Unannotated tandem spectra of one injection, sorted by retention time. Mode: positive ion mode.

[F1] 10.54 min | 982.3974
+++ (above 40% of base peak): [982.3884]
++ (10-40%): [965.7314, 88.1130]
+ (below 10%): [965.7897, 964.7313, 923.3011, 632.6221, 503.1065, 369.3491, 291.2290]

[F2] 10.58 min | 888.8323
+++ (above 40% of base peak): [601.5173, 591.5335, 589.5172]
++ (10-40%): [871.7703, 615.5338, 603.5329, 575.5005]
+ (below 10%): [870.8630, 587.5010, 577.5169]

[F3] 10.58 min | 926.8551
+++ (above 40% of base peak): [909.7880, 653.5493, 627.5341, 577.5185]
++ (10-40%): [629.5485, 625.5163, 605.5485, 603.5336, 599.5019]
+ (below 10%): [315.2686]

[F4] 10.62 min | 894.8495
+++ (above 40% of base peak): [894.8417]
++ (10-40%): [88.1129]
+ (below 10%): [877.7230, 859.7185, 859.6821, 847.6849, 847.6484, 829.6505, 551.5048, 369.3513]

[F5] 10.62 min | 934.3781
+++ (above 40% of base peak): [934.3787, 629.9153]
++ (10-40%): [613.8882, 102.1285]
+ (below 10%): [731.4127, 650.6493, 630.9285, 628.9091, 614.8932, 612.8868]

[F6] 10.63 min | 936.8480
+++ (above 40% of base peak): [632.6312, 102.1286]
++ (10-40%): [264.2695, 103.1306]
+ (below 10%): [918.8730, 629.9047, 614.6259, 602.6240, 369.3498, 88.1124]

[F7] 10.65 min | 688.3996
+++ (above 40% of base peak): [671.5698, 369.3473]
++ (10-40%): [369.3784]
+ (below 10%): [288.2937, 223.0579, 179.1763, 149.1286]

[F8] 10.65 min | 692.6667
+++ (above 40% of base peak): [371.3582, 370.3546, 369.3512]
+ (below 10%): [675.5941, 161.1319, 147.1164]

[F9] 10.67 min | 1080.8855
+++ (above 40% of base peak): [391.2835]
++ (10-40%): [1080.8837, 690.6125, 369.3516]
+ (below 10%): [408.3120, 279.1594, 261.1471, 184.0727, 167.0339, 149.0232]

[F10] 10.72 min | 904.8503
+++ (above 40% of base peak): [607.5554, 606.5514, 605.5401, 604.5358, 603.5266, 602.5201]
++ (10-40%): [887.7939, 631.5554, 630.5512, 601.5170]

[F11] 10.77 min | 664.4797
+++ (above 40% of base peak): [647.6667, 647.5366, 552.3386, 369.3537, 367.3429]
++ (10-40%): [664.4719, 647.5584, 608.3875, 577.4278, 369.3813]

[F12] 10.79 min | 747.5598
+++ (above 40% of base peak): [747.5560]
++ (10-40%): [369.3485, 319.1940]
+ (below 10%): [379.2135, 337.2052, 233.2255, 184.0765, 175.1495, 161.1340, 147.1179]

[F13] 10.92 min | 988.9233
+++ (above 40% of base peak): [988.9138]
++ (10-40%): [971.7177, 102.1290]
+ (below 10%): [971.7974, 871.7712, 580.5376, 579.5343, 369.3496, 140.0690, 88.1134]

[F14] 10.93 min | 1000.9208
+++ (above 40% of base peak): [1000.9186]
++ (10-40%): [866.8115, 579.5292, 88.1129]
+ (below 10%): [988.8378, 983.8734, 940.7321, 893.7366, 580.5328, 369.3524]

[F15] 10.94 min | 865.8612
+++ (above 40% of base peak): [579.5317]
++ (10-40%): [865.8613]
+ (below 10%): [566.5550, 566.5283, 565.5507, 565.5219, 564.5233, 563.5333, 253.2555]

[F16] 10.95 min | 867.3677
+++ (above 40% of base peak): [580.5352, 579.5308]
+ (below 10%): [253.2525]

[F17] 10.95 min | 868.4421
+++ (above 40% of base peak): [581.5388, 580.5356, 579.5328]

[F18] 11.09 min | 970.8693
+++ (above 40% of base peak): [970.8737]
++ (10-40%): [673.6105, 599.5009, 370.3549]
+ (below 10%): [953.8402, 953.7883, 675.6230, 671.5942, 371.3549, 369.3496]

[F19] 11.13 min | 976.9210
+++ (above 40% of base peak): [976.9178]
+ (below 10%): [959.8015, 941.8578, 937.8444, 937.7847, 603.5351, 369.3526, 338.2800, 102.1327, 88.1138]

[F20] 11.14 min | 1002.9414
+++ (above 40% of base peak): [1002.9329]
++ (10-40%): [88.1131]
+ (below 10%): [999.7603, 990.8640, 986.0142, 985.0050, 961.8045, 950.0457, 369.3676, 369.3463]

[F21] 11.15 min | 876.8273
+++ (above 40% of base peak): [603.5304, 579.5674, 577.5192]
++ (10-40%): [859.8109, 605.5660, 579.5229]
+ (below 10%): [619.6044, 589.5446, 578.5201, 575.5041]

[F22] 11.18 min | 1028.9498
+++ (above 40% of base peak): [1028.9478]
+ (below 10%): [993.9806, 762.0305, 636.9546, 636.9405, 635.9466, 634.9421, 617.9128, 88.1135, 59.0662]

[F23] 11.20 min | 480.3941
+++ (above 40% of base peak): [480.3923, 88.1122]
++ (10-40%): [463.3727, 445.3687, 89.1168]
+ (below 10%): [297.0873, 281.0500, 207.0382, 149.0784, 102.1308]

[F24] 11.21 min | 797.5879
+++ (above 40% of base peak): [797.5898, 755.5829, 737.5662, 369.3527]
++ (10-40%): [524.4657, 369.2254]
+ (below 10%): [737.6182, 429.2744, 309.2147, 135.1192]

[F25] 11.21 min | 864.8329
+++ (above 40% of base peak): [864.8314, 591.5682, 565.5518]
++ (10-40%): [847.8090, 563.5371]
+ (below 10%): [619.6011, 605.5397, 593.5817, 577.5190, 537.5278]

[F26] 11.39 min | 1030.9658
+++ (above 40% of base peak): [1030.9630]
+ (below 10%): [1014.0717, 1013.7031, 1012.9798, 953.5795, 935.5344, 662.4844, 370.3489, 369.3508, 88.1128]

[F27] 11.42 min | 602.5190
+++ (above 40% of base peak): [602.5158, 88.1128]
++ (10-40%): [483.3736]
+ (below 10%): [537.2768, 441.3227, 427.3196, 369.3540]

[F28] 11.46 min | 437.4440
+++ (above 40% of base peak): [437.4421, 256.9667, 88.1129]
++ (10-40%): [420.3194, 335.2196, 323.1174, 274.9782]
+ (below 10%): [163.1458, 150.0275]

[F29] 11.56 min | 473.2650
+++ (above 40% of base peak): [473.2619, 413.2637]
++ (10-40%): [59.0629]
+ (below 10%): [415.2687, 301.1371, 102.1293, 88.1145]

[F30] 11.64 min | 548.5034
+++ (above 40% of base peak): [548.4972, 475.4131, 419.3484]
++ (10-40%): [531.4692, 531.4004, 468.3862, 345.2087, 167.0699, 149.0583, 107.0500]

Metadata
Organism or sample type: Rattus norvegicus
Run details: genotype: high capacity runner; method: reversed phase LC-QTOF; feeding state: Fed; material: plasma; treatment: caloric restriction 40%; time: 52 weeks of diet
Study: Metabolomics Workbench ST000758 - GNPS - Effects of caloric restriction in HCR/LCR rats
